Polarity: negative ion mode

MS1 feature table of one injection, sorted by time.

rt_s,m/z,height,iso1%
769,192.918,9.2e0,-
769,171.883,8.0e0,-
770,322.744,1.6e1,-
770,487.280,1.2e1,-
770,174.893,1.1e1,-
770,318.740,9.1e0,-
770,723.548,8.1e0,-
770,600.648,6.9e0,-
771,261.819,6.1e0,-
771,120.893,4.1e0,-
772,242.864,1.7e1,-
772,503.710,8.1e0,-
773,101.929,1.4e1,-
773,104.926,1.3e1,-
773,102.961,1.2e1,-
773,167.969,1.0e1,-
773,182.929,8.1e0,-
774,161.884,3.6e1,-
774,112.980,1.5e1,-
775,344.843,1.9e1,-
775,299.241,1.1e1,-
775,475.786,8.1e0,-
775,239.863,8.1e0,-
776,531.711,1.2e1,-
776,184.894,8.1e0,-
777,311.161,3.1e1,-
777,145.889,1.7e1,-
777,624.610,4.1e0,-
779,488.758,1.5e1,-
780,148.902,2.1e1,-
780,142.889,1.7e1,-
780,114.928,7.1e0,-
781,312.157,1.5e1,-
782,144.913,2.3e1,-
782,261.807,9.5e0,-
782,192.882,9.1e0,-
782,113.925,7.1e0,-
782,854.470,4.1e0,-
783,306.772,1.2e1,-
784,190.885,1.3e1,-
784,180.846,1.0e1,-
785,490.771,1.6e1,-
786,146.894,3.1e1,-
786,206.874,1.1e1,-
786,167.965,1.0e1,-
787,311.156,2.0e1,-
787,270.857,1.6e1,-
787,299.253,1.1e1,-
787,556.634,6.1e0,-
788,174.893,1.3e1,-
788,129.927,1.1e1,-
788,254.836,1.1e1,-
788,318.749,1.1e1,-
789,144.886,2.3e1,-
789,112.979,1.0e1,-
789,300.863,6.1e0,-
789,328.798,5.7e0,-
790,118.922,1.7e1,-
790,632.628,9.1e0,-
791,176.853,2.1e1,-
791,342.850,2.0e1,-
791,188.881,9.1e0,-
791,187.931,6.1e0,-
792,340.848,2.9e1,-
793,144.917,1.6e1,-
793,174.889,1.4e1,-
793,192.924,9.6e0,-
793,247.817,6.1e0,-
796,180.936,1.3e1,-
796,299.247,7.1e0,-
797,102.963,1.5e1,-
797,183.007,6.1e0,-
798,490.772,1.4e1,-
799,201.889,2.0e1,-
799,206.865,1.3e1,-
799,118.891,7.8e0,-
800,102.930,3.2e1,-
800,259.813,1.2e1,-
800,184.889,9.8e0,-
800,101.936,9.2e0,-
801,240.859,2.1e1,-
801,418.787,1.5e1,-
801,160.929,1.5e1,-
801,457.774,9.1e0,-
801,182.931,8.8e0,-
802,202.887,3.0e1,-
802,146.918,2.1e1,-
802,176.889,7.7e0,-
802,419.775,7.1e0,-
802,124.957,5.1e0,-
803,136.886,1.2e1,-
805,140.893,1.7e1,-
805,310.778,1.2e1,-
806,342.847,2.6e1,-
806,187.877,1.3e1,-
807,174.860,3.1e1,-
807,188.878,1.1e1,-
807,444.696,8.9e0,-
808,137.007,1.5e1,-
808,174.890,1.5e1,-
808,178.935,5.1e0,-
809,101.963,2.5e1,-
809,118.920,2.0e1,-
809,647.623,5.1e0,-
810,102.959,1.9e1,-
810,118.924,1.4e1,-
810,319.744,6.5e0,-
811,204.882,1.7e1,-
811,486.275,1.5e1,-
811,220.826,1.3e1,-
811,308.774,9.7e0,-
812,258.828,1.5e1,-
813,240.858,1.9e1,-
813,304.771,1.2e1,-
814,244.851,1.7e1,-
814,236.871,1.3e1,-
814,303.782,1.0e1,-
815,101.929,1.3e1,-
815,104.926,1.2e1,-
815,420.787,7.1e0,-
815,142.941,6.1e0,-
816,198.891,2.1e1,-
817,490.774,1.2e1,-
818,144.885,2.4e1,-
819,244.856,1.4e1,-
820,206.866,1.2e1,-
820,113.925,1.1e1,-
820,306.769,8.1e0,-
820,158.934,6.1e0,-
821,176.854,2.1e1,-
821,713.147,1.3e1,-
821,208.862,1.2e1,-
821,114.931,1.2e1,-
822,202.887,3.1e1,-
822,118.922,2.2e1,-
822,270.862,1.5e1,-
822,145.890,9.1e0,-
823,167.969,1.2e1,-
823,199.839,9.1e0,-
825,340.846,2.5e1,-
825,146.892,2.0e1,-
825,260.808,1.7e1,-
825,182.928,7.1e0,-
826,123.966,1.0e1,-
826,325.169,7.1e0,-
829,158.886,3.0e1,-
829,270.855,1.3e1,-
829,710.616,9.1e0,-
830,158.888,3.6e1,-
830,102.933,2.9e1,-
830,112.980,1.6e1,-
830,316.764,1.0e1,-
831,118.926,1.4e1,-
831,181.885,7.1e0,-
832,311.154,9.6e0,-
833,309.162,5.1e0,-
834,101.963,2.3e1,-
834,242.858,2.0e1,-
834,148.897,1.2e1,-
834,713.173,1.1e1,-
834,566.695,8.1e0,-
835,118.921,1.9e1,-
835,180.936,1.6e1,-
835,242.898,1.4e1,-
835,158.937,7.1e0,-
835,306.760,7.1e0,-
836,143.896,1.4e1,-
836,127.922,1.3e1,-
837,144.890,2.0e1,-
837,160.927,1.6e1,-
837,204.880,1.3e1,-
837,125.927,5.1e0,-
838,161.887,3.8e1,-
838,243.849,1.1e1,-
838,187.881,8.5e0,-
839,134.890,2.2e1,-
839,296.860,7.8e0,-
839,712.571,5.1e0,-
840,137.008,1.3e1,-
841,146.888,1.9e1,-
841,713.145,1.4e1,-
841,174.893,1.1e1,-
842,202.887,3.6e1,-
842,262.811,1.7e1,-
842,101.932,1.7e1,-
842,241.866,5.7e0,-
843,320.743,9.8e0,-
843,237.868,8.1e0,-
843,123.966,7.1e0,-
844,176.847,1.7e1,-
844,166.882,9.1e0,-
844,192.925,8.1e0,-
844,148.894,7.1e0,-
845,485.270,2.5e1,-
845,198.888,2.1e1,-
846,174.856,2.8e1,-
846,180.933,1.3e1,-
846,318.751,9.1e0,-
847,163.887,1.3e1,-
847,136.889,1.2e1,-
848,202.885,2.4e1,-
848,216.843,1.1e1,-
850,127.922,7.0e0,-
851,270.860,1.0e1,-
851,158.933,7.1e0,-
852,102.931,2.7e1,-
852,101.965,2.0e1,-
852,713.161,1.8e1,-
852,102.960,1.5e1,-
852,418.783,9.1e0,-
852,104.926,8.1e0,-
853,137.004,1.1e1,-
853,113.925,1.0e1,-
853,171.886,7.1e0,-
854,192.887,6.5e0,-
855,145.897,8.1e0,-
856,146.921,1.5e1,-
857,127.925,1.1e1,-
857,169.879,5.0e0,-
858,156.891,3.5e1,-
858,240.855,2.8e1,-
858,325.174,1.5e1,-
858,137.004,1.1e1,-
859,198.893,2.1e1,-
859,125.926,1.2e1,-
859,113.921,8.1e0,-
860,202.890,2.7e1,-
860,142.891,1.6e1,-
861,117.922,2.5e1,-
863,242.850,2.1e1,-
863,154.941,6.1e0,-
864,485.267,2.5e1,-
864,176.850,2.1e1,-
864,134.888,1.8e1,-
864,342.840,1.7e1,-
865,201.890,2.0e1,-
865,713.182,1.6e1,-
866,199.844,1.1e1,-
867,244.850,2.0e1,-
867,238.861,1.5e1,-
867,188.882,8.1e0,-
867,169.870,7.1e0,-
869,236.866,1.2e1,-
870,143.894,1.7e1,-
871,174.858,2.4e1,-
872,201.885,2.3e1,-
872,142.883,2.1e1,-
873,136.889,1.3e1,-
874,187.876,8.2e0,-
875,156.893,3.0e1,-
875,713.167,1.6e1,-
876,178.943,1.3e1,-
876,125.922,9.1e0,-
877,146.893,2.0e1,-
880,238.859,2.1e1,-
880,241.853,1.4e1,-
880,298.790,1.3e1,-
880,477.151,1.1e1,-
881,145.968,1.0e1,-
882,240.907,1.5e1,-
882,101.964,1.3e1,-
882,104.925,9.1e0,-
883,260.817,1.9e1,-
883,925.195,1.5e1,-
884,181.888,1.2e1,-
885,112.981,3.1e1,-
886,123.963,7.1e0,-
887,240.860,3.0e1,-
887,174.861,2.5e1,-
887,144.919,2.3e1,-
887,140.895,1.5e1,-
888,182.929,2.1e1,-
888,714.165,1.5e1,-
888,142.893,1.2e1,-
889,171.879,1.0e1,-
890,344.841,1.4e1,-
891,102.961,1.3e1,-
891,163.884,9.1e0,-
892,189.851,8.0e0,-
893,102.931,1.8e1,-
893,136.884,1.5e1,-
894,182.932,1.9e1,-
894,184.892,9.1e0,-
895,158.888,3.8e1,-
895,142.883,1.7e1,-
896,146.892,1.6e1,-
897,158.932,3.6e1,-
897,174.856,3.2e1,-
897,102.933,1.3e1,-
898,293.163,1.6e1,-
898,261.808,1.2e1,-
899,181.886,1.7e1,-
902,316.773,1.2e1,-
903,237.862,1.9e1,-
903,475.145,1.2e1,-
905,353.197,1.2e1,-
906,262.811,2.9e1,-
906,260.811,2.0e1,-
907,118.922,2.6e1,-
907,169.870,1.1e1,-
908,118.924,3.3e1,-
908,425.253,9.1e0,-
909,176.853,1.6e1,-
909,575.056,8.1e0,-
910,260.817,2.4e1,-
910,222.848,1.7e1,-
910,302.781,1.2e1,-
911,198.889,3.5e1,-
911,485.267,3.4e1,-
911,293.173,1.8e1,-
911,178.886,1.4e1,-
911,579.072,9.1e0,-
914,259.810,1.4e1,-
914,306.777,1.2e1,-
915,926.219,1.9e1,-
915,101.964,1.2e1,-
916,244.854,3.0e1,-
917,457.307,3.7e1,-
917,486.262,1.0e1,-
918,146.894,3.4e1,-
919,200.884,3.4e1,-
919,259.812,2.3e1,-
919,219.973,1.2e1,-
921,144.889,3.2e1,-
921,176.848,2.8e1,-
921,236.862,2.5e1,-
921,167.874,1.7e1,-
921,243.811,1.1e1,-
922,113.921,2.2e1,-
923,585.337,3.0e1,-
923,143.894,2.4e1,-
923,715.155,1.2e1,-
924,239.864,2.4e1,-
924,126.901,1.1e1,-
925,475.134,1.7e1,-
925,182.986,9.9e0,-
925,425.105,8.8e0,-
926,714.165,2.6e1,-
926,114.931,2.4e1,-
926,148.895,2.3e1,-
926,140.896,2.1e1,-
926,234.866,2.0e1,-
926,1001.227,1.8e1,-
926,145.890,1.7e1,-
926,125.925,1.3e1,-
927,169.870,2.6e1,-
927,178.841,1.8e1,-
927,132.918,1.3e1,-
928,174.860,2.7e1,-
928,244.863,1.7e1,-
931,293.174,2.0e1,-
932,577.061,1.9e1,-
932,474.149,1.2e1,-
933,154.943,1.0e1,-
934,236.860,1.8e1,-
934,261.805,1.6e1,-
934,278.980,1.0e1,-
935,637.125,2.2e1,-
935,142.886,2.1e1,-
935,368.976,8.8e0,-
935,169.979,8.1e0,-
936,237.861,2.3e1,-
937,200.890,1.7e1,-
939,259.808,1.8e1,-
940,715.164,2.4e1,-
941,198.887,2.2e1,-
941,789.199,2.0e1,-
941,234.810,1.7e1,-
941,126.905,1.6e1,-
941,927.198,1.5e1,-
942,237.865,2.3e1,-
943,161.885,3.8e1,-
944,134.893,2.8e1,-
944,174.857,1.9e1,-
944,474.143,1.2e1,-
945,357.149,3.7e1,-
945,164.890,3.0e1,-
945,146.894,2.6e1,-
945,178.939,6.7e0,-
946,613.372,3.1e1,-
946,114.932,2.7e1,-
948,325.170,3.7e1,-
948,184.855,7.1e0,-
949,238.858,2.9e1,-
949,169.980,1.1e1,-
950,485.265,3.8e1,-
950,261.819,1.1e1,-
951,167.872,1.5e1,-
952,714.166,3.5e1,-
952,219.977,2.0e1,-
952,927.238,1.8e1,-
952,258.811,9.1e0,-
953,132.917,9.7e0,-
953,178.884,7.7e0,-
954,187.884,1.1e1,-
954,274.779,9.1e0,-
955,811.172,1.2e1,-
955,154.941,1.0e1,-
955,585.345,8.1e0,-
956,169.870,2.1e1,-
